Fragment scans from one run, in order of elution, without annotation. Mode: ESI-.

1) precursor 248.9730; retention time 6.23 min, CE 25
Mass INTENSITY
112.985 9999
180.912 928
180.923 470
248.974 4433

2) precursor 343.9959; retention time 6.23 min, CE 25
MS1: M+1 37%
Mass INTENSITY
103.919 1742
256.015 1926
281.330 1189
300.006 6347
343.995 9999

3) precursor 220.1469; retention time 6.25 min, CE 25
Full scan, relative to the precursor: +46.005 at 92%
Mass INTENSITY
84.990 790
85.076 435
106.876 529
112.985 810
177.034 811
220.147 9999

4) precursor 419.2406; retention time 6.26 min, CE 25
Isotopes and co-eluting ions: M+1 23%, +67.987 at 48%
Mass INTENSITY
84.084 460
112.985 5966
146.961 684
174.956 1827
214.948 677
283.265 6288
304.915 953
331.113 705
333.003 635
351.013 653
351.253 9999
375.177 999
419.241 7441

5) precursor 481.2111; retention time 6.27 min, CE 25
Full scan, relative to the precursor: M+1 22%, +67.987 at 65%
Mass INTENSITY
146.961 549
174.956 3037
413.224 9999

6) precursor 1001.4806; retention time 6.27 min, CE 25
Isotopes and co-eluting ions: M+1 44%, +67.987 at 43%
Mass INTENSITY
92.035 1078
120.873 1149
152.996 1304
249.724 1293
283.245 4262
327.235 9999
383.774 1288
865.505 9218

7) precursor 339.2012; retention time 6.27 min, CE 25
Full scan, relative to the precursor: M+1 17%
Mass INTENSITY
79.063 159
112.985 194
122.137 169
134.976 238
158.928 319
288.904 179
292.914 246
310.925 210
339.201 9999

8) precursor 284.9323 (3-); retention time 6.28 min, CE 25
Mass INTENSITY
108.357 583
143.481 558
146.960 542
148.957 9999
174.956 1184
216.944 3125
216.967 1319
260.004 660
311.383 567
413.780 650

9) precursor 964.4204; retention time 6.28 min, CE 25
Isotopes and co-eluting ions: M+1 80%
Mass INTENSITY
112.985 6269
143.940 3950
283.265 5327
298.962 7109
351.255 5615
590.530 4855
609.081 6450
609.188 8290
679.774 4475
964.431 9999

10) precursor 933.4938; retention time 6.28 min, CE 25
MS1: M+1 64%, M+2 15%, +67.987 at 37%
Mass INTENSITY
105.965 526
117.042 440
152.996 1097
229.197 835
271.870 441
283.244 3537
327.234 9999
333.800 440
420.777 508
865.506 9574

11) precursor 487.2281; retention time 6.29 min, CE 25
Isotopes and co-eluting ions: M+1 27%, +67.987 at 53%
Mass INTENSITY
112.985 9423
180.974 626
213.974 503
213.993 857
249.901 415
283.265 4585
304.916 450
351.253 9999
419.182 714

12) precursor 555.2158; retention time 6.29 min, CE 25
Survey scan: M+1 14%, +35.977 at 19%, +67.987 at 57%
Mass INTENSITY
112.985 9999
178.923 448
180.973 1017
248.902 846
248.962 453
283.265 1042
288.935 471
304.916 485
351.253 6957
419.234 554
440.223 431
472.427 408
487.168 1706

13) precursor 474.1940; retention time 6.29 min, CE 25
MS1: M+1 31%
Mass INTENSITY
103.919 4408
214.034 3005
328.234 1020
341.216 3788
385.206 9999
429.194 7364
474.198 7021

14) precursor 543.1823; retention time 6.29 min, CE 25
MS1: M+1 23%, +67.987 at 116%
Mass INTENSITY
146.961 915
174.956 9999
213.762 920
338.883 530
413.224 8144
543.182 7616

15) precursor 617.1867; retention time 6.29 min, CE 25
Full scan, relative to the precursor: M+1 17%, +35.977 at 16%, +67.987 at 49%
Mass INTENSITY
174.956 6235
242.944 1247
413.223 9999
481.211 799

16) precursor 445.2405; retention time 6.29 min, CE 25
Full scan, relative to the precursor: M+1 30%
Mass INTENSITY
80.100 261
85.967 279
235.755 261
401.250 773
445.240 9999

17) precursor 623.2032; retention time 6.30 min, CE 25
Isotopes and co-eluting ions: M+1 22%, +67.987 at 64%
Mass INTENSITY
92.896 1278
112.985 9999
140.068 1088
191.807 1471
248.902 1743
283.265 1532
351.254 6459
351.294 1143
487.172 1993

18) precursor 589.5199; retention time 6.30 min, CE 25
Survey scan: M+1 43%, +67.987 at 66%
Mass INTENSITY
283.265 9999
589.520 5009

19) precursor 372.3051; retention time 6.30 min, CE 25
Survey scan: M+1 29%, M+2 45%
Mass INTENSITY
146.961 565
174.956 9999
214.018 1570
235.926 821
304.915 6000
315.862 507

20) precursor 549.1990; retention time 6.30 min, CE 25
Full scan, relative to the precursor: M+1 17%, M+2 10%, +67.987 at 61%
Mass INTENSITY
146.961 446
174.956 5917
242.945 542
413.224 9999

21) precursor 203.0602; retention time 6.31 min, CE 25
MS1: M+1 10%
Mass INTENSITY
114.938 887
118.966 862
156.999 880
161.013 9999
203.060 2241

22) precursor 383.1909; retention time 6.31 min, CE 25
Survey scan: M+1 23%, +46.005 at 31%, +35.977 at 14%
Mass INTENSITY
84.894 252
99.925 732
104.043 244
115.920 779
116.928 2763
178.949 646
178.978 315
377.159 265
383.191 9999

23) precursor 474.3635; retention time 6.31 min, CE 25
Mass INTENSITY
103.919 811
175.786 182
216.143 260
237.880 195
277.316 195
341.219 501
372.199 264
385.207 1594
390.209 262
429.197 1500
474.365 9999

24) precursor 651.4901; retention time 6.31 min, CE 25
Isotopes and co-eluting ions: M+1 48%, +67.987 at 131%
Mass INTENSITY
85.883 94
127.126 118
187.042 115
576.487 122
651.491 9999

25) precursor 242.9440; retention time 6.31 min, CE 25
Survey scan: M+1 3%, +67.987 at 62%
Mass INTENSITY
146.961 2585
174.956 9999

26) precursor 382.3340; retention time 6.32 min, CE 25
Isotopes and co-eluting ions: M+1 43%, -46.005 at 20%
Mass INTENSITY
77.679 5590
82.131 5761
88.966 6835
216.224 9999
241.679 6479
246.226 6869

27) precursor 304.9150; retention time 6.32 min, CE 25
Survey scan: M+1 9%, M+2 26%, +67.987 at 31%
Mass INTENSITY
146.961 1723
174.956 9999

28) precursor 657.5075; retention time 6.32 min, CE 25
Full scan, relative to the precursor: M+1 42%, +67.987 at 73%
Mass INTENSITY
105.017 429
283.265 7509
351.254 9999
351.301 730
589.521 4257

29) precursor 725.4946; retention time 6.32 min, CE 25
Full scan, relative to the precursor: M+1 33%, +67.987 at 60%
Mass INTENSITY
112.985 1930
121.932 558
125.932 411
171.088 491
215.095 886
215.115 839
283.266 4699
351.253 9999
589.523 2315
602.854 503
627.114 460

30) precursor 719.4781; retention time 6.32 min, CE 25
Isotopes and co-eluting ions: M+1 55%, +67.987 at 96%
Mass INTENSITY
219.915 442
413.223 8886
501.009 487
561.614 419
651.491 9999

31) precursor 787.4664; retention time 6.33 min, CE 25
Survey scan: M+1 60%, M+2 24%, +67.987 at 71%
Mass INTENSITY
122.912 612
174.956 1579
215.878 1176
340.285 575
379.893 601
413.224 9999
651.489 7187

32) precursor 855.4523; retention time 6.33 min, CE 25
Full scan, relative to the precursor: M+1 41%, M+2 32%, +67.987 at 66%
Mass INTENSITY
174.956 2712
217.969 797
413.223 9999
481.211 942
522.088 830
525.963 866
642.874 1289
651.488 5859
719.482 952
774.067 925

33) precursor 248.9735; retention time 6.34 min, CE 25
Mass INTENSITY
112.985 9999
180.912 742
180.924 428
248.974 6874

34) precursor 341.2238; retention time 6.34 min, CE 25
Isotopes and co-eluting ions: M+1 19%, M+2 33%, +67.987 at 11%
Mass INTENSITY
215.923 1211
270.994 635
283.265 2842
290.727 579
341.225 9999

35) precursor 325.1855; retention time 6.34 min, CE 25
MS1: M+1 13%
Mass INTENSITY
77.034 238
81.964 237
83.028 300
126.904 649
146.961 532
174.955 479
189.009 1385
325.185 9999

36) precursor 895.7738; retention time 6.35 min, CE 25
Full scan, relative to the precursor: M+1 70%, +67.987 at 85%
Mass INTENSITY
90.899 768
213.768 3073
283.265 5478
431.992 860
589.519 9999

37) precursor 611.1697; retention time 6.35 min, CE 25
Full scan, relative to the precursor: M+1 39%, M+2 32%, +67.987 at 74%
Mass INTENSITY
174.956 4516
217.970 2381
304.916 2702
413.226 4419
543.182 9999

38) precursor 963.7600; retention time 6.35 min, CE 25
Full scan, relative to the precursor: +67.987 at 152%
Mass INTENSITY
118.841 1809
283.265 7416
333.327 1800
351.254 9999
589.523 9169

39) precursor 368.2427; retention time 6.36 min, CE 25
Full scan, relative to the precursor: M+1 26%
Mass INTENSITY
95.004 1311
164.927 9999
174.956 4436
187.942 1710
225.179 1628
231.932 2900
232.915 1771
368.243 3945

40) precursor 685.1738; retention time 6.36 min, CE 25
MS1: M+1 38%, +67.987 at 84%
Mass INTENSITY
159.146 1929
174.956 7685
202.914 1492
242.944 2707
389.912 1802
413.224 9999
481.208 2009
509.788 1954

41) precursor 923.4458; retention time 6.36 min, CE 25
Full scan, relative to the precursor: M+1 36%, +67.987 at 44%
Mass INTENSITY
174.956 2876
215.071 3928
215.091 2428
301.907 2093
413.222 9999
541.777 2157
651.490 3508

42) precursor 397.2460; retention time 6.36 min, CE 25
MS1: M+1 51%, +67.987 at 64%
Mass INTENSITY
147.019 979
174.956 2527
192.929 2129
200.256 1000
286.358 1103
301.904 2666
369.250 4018
397.247 9999

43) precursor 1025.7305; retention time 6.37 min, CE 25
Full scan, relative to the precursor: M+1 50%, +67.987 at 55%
Mass INTENSITY
301.902 3203
413.225 3166
551.342 1852
651.490 9999
659.698 1503
727.986 1435
889.758 3442

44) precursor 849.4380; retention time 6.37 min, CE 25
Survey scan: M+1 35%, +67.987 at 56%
Mass INTENSITY
105.907 4416
144.041 5610
220.762 4336
413.226 8759
781.448 9999

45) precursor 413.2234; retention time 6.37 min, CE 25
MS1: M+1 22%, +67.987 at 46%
Mass INTENSITY
108.928 107
113.996 105
216.936 114
267.239 95
283.265 146
383.215 638
385.229 694
413.224 9999

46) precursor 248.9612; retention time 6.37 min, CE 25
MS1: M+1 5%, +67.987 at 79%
Mass INTENSITY
112.985 9999
180.912 840

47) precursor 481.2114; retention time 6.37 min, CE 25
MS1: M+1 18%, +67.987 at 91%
Mass INTENSITY
146.961 556
174.956 3352
214.878 638
413.224 9999

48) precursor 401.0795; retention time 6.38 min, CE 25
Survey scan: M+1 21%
Mass INTENSITY
76.102 944
112.985 9999
180.973 1227
217.970 1193
331.111 4636
333.007 1400
357.090 3881

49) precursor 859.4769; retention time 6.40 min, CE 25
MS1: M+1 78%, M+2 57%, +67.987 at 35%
Mass INTENSITY
165.110 2468
232.028 2666
253.218 9999
279.986 2367
327.234 3596
511.065 2649
689.683 2839
791.491 4475

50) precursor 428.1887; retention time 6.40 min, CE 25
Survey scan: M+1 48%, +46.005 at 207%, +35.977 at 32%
Mass INTENSITY
115.920 9613
259.209 5244
291.886 9027
383.193 9999

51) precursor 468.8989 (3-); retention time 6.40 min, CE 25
Mass INTENSITY
76.015 2502
112.985 9999
137.738 2527
159.097 2453
180.973 4091
184.950 8549
235.599 2561
248.961 3974
277.946 2325
332.865 2956
357.088 3596
1232.035 3078
1402.265 3081

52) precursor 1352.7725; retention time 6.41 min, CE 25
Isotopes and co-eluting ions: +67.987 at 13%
Mass INTENSITY
87.008 5356
101.024 1633
113.024 1106
214.269 951
238.791 982
241.271 909
250.949 872
290.089 9999
378.379 1120
1352.766 3288

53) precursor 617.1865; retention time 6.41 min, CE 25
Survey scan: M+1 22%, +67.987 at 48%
Mass INTENSITY
78.961 744
135.061 735
146.961 826
174.956 5571
242.945 1280
301.950 1742
379.854 850
413.223 9999
500.764 885
585.647 808

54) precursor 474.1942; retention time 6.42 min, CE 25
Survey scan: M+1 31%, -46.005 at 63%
Mass INTENSITY
103.920 6093
119.880 4287
147.101 4091
198.900 4924
214.051 9999
301.941 5385
341.218 6464
385.207 9154
429.199 7919
474.194 6078

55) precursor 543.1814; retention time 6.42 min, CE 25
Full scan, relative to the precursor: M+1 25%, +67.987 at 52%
Mass INTENSITY
130.079 760
133.842 712
152.021 773
174.956 9999
217.974 1059
338.880 2033
413.224 7348
543.186 7001

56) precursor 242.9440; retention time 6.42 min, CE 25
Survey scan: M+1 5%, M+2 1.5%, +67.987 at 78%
Mass INTENSITY
146.961 2885
174.956 9999

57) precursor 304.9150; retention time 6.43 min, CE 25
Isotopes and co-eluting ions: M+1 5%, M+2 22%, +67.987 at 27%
Mass INTENSITY
146.961 1708
174.956 9999

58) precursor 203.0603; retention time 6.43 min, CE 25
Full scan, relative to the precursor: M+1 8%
Mass INTENSITY
114.938 684
118.966 893
156.999 594
158.997 461
161.013 9999
203.060 2090

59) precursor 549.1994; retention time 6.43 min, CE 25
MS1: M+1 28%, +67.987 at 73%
Mass INTENSITY
174.956 5624
201.919 1446
215.220 2802
215.239 2016
413.224 9999

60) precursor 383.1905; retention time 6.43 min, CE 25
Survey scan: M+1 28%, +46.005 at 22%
Mass INTENSITY
87.998 677
99.925 828
116.928 2846
178.949 1894
178.976 677
191.975 668
195.211 824
268.903 937
383.191 9999

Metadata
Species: Homo sapiens
MS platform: ABI Sciex 6600 TripleTOF
This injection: material: Cultured cells; strain: PLC/PRF/5 (PLC) hepatocellular carcinoma cell line; genotype: wild type; chromatography: HILIC; ACQUITY UPLC BEH Amide (100 x 2.1mm,1.7um)
Title: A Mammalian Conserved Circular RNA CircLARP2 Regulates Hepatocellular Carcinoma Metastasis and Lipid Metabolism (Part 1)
